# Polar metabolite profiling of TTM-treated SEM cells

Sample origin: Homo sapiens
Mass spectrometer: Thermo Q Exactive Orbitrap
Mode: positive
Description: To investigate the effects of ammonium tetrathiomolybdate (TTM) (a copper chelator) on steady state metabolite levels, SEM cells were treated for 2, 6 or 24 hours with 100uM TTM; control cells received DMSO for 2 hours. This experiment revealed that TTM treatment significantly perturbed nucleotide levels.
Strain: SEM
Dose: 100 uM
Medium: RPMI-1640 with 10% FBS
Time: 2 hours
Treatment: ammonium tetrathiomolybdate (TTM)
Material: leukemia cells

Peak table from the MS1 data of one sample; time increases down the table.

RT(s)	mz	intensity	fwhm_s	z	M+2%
757	309.046	1.9e5	14	-	-
757	331.028	1.3e5	18	-	-
758	369.251	1.9e5	32	-	-
761	241.119	2.6e5	58	-	-
761	341.049	2.0e5	27	-	-
761	345.044	9.4e4	24	-	-
761	399.125	8.0e4	30	-	-
762	364.125	1.6e5	21	-	-
762	563.980	1.5e5	22	-	-
762	376.050	1.5e5	37	-	-
762	373.039	1.5e5	19	-	-
763	167.082	4.5e5	70	-	-
763	586.996	1.1e5	24	-	-
763	545.985	1.0e5	27	-	-
764	115.087	1.0e5	78	-	-
765	545.968	2.3e5	25	-	-
765	133.098	1.5e5	30	-	-
766	456.100	9.5e4	28	-	-
768	988.650	9.6e4	7	-	-
769	371.094	1.5e5	18	-	-
769	249.072	1.1e5	14	-	-
770	339.057	2.6e5	17	-	-
770	384.115	1.5e5	19	-	-
770	307.126	8.7e4	8	-	-
770	415.050	7.5e4	40	-	-
772	278.088	2.6e5	17	-	-
772	405.011	8.7e4	14	-	-
772	398.094	8.2e4	76	-	-
774	598.070	7.4e4	14	-	-
775	333.044	1.6e5	24	-	-
775	356.120	9.2e4	20	-	-
777	259.130	7.9e5	43	1	-
778	377.034	7.8e4	15	-	-
781	197.093	3.5e5	71	-	-
785	161.129	4.0e5	31	-	-
789	144.102	1.9e5	28	-	-
790	156.085	1.9e5	46	-	-
790	276.994	1.1e5	15	-	-
791	324.093	1.3e5	17	-	-
795	356.083	1.8e5	19	-	-
